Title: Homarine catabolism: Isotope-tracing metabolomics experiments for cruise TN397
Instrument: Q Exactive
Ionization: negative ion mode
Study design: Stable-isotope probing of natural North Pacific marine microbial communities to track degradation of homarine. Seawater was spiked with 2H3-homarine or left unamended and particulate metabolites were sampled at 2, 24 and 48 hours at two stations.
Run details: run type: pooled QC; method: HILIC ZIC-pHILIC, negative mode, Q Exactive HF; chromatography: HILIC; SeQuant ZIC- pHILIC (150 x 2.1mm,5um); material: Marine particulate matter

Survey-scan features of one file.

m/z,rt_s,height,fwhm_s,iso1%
117.0448,220,1.1e5,16,-
110.0714,220,1.1e5,5,-
187.0733,220,1.1e5,6,-
193.0728,220,9.8e4,12,-
189.0890,220,7.0e4,11,-
159.0302,220,7.0e4,8,-
107.0604,220,5.8e4,20,-
237.0894,220,5.6e4,16,-
240.1002,220,5.1e4,5,-
149.0714,220,5.1e4,8,-
147.0557,220,5.0e4,16,-
122.0238,221,4.0e5,20,8
95.9750,222,6.9e4,55,-
115.0058,222,5.2e4,21,-
122.0541,222,5.1e4,5,-
248.7665,224,5.6e4,13,-
222.9698,224,5.3e4,9,-
187.1085,226,7.7e4,35,-
134.0462,227,1.1e5,15,-
134.0545,227,6.1e4,27,-
226.9884,227,4.5e4,4,-
293.1766,228,7.0e4,57,-
164.0823,229,1.6e5,16,-
158.0717,229,1.2e5,16,-
117.0196,229,1.2e5,10,-
200.0575,229,6.3e4,20,-
115.0026,229,4.3e4,10,-
108.0557,230,5.7e5,10,-
135.0667,230,5.7e5,4,-
108.0193,230,4.3e5,14,-
87.0076,230,4.0e5,27,-
162.0666,230,3.7e5,14,-
177.0776,230,3.4e5,14,-
179.0568,230,3.4e5,5,-
103.0390,230,2.8e5,23,-
161.0462,230,2.7e5,13,-
202.0732,230,2.5e5,8,-
112.0396,230,2.4e5,5,-
160.0622,230,2.4e5,9,-
98.0349,230,2.3e5,11,-
94.0400,230,2.1e5,13,-
200.0939,230,2.0e5,17,-
119.0241,230,2.0e5,17,-
216.0890,230,1.9e5,16,-
165.0776,230,1.8e5,27,-
204.0887,230,1.8e5,5,-
151.0617,230,1.8e5,10,-
96.0080,230,1.7e5,13,-
139.0504,230,1.7e5,14,-
110.0430,230,1.7e5,13,-
178.0617,230,1.7e5,13,-
166.0617,230,1.6e5,16,-
160.0509,230,1.5e5,18,-
84.0273,230,1.5e5,13,-
164.0459,230,1.4e5,6,-
201.0779,230,1.4e5,14,-
192.0889,230,1.2e5,7,-
176.0824,230,1.2e5,32,-
174.0667,230,1.2e5,20,-
137.0460,230,1.2e5,14,-
220.0838,230,1.1e5,5,-
115.0503,230,1.1e5,12,-
230.1049,230,1.1e5,8,-
154.0615,230,1.1e5,13,-
193.0728,230,1.1e5,11,-
129.0912,230,9.9e4,15,-
126.0300,230,9.8e4,3,-
210.0784,230,9.8e4,17,-
93.0195,230,9.2e4,20,-
159.0304,230,9.1e4,7,-
139.0062,230,9.1e4,14,-
218.1046,230,9.0e4,17,-
141.0661,230,8.9e4,5,-
61.0045,230,8.8e4,5,-
110.0713,230,8.6e4,16,-
139.0617,230,8.4e4,19,-
152.0822,230,8.2e4,5,-
176.0936,230,8.0e4,16,-
123.0302,230,7.8e4,10,-
228.0889,230,7.7e4,28,-
205.0725,230,7.6e4,5,-
61.0091,230,6.9e4,21,-
151.0505,230,6.9e4,10,-
473.2833,230,6.8e4,12,-
207.0881,230,6.0e4,16,-
148.0702,230,6.0e4,10,-
158.0546,230,6.0e4,23,-
170.0466,230,5.8e4,21,-
99.0553,230,5.6e4,19,-
123.7019,230,5.2e4,21,-
87.0440,231,3.8e5,22,-
199.0735,231,1.1e5,28,-
101.0233,231,7.3e4,47,-
243.0999,231,6.4e4,17,-
248.7664,231,6.8e4,5,-
65.9974,232,4.1e5,14,-
121.0397,232,3.9e5,14,-
84.0192,232,2.2e5,13,-
152.0458,232,1.8e5,13,-
112.0506,232,1.6e5,11,-
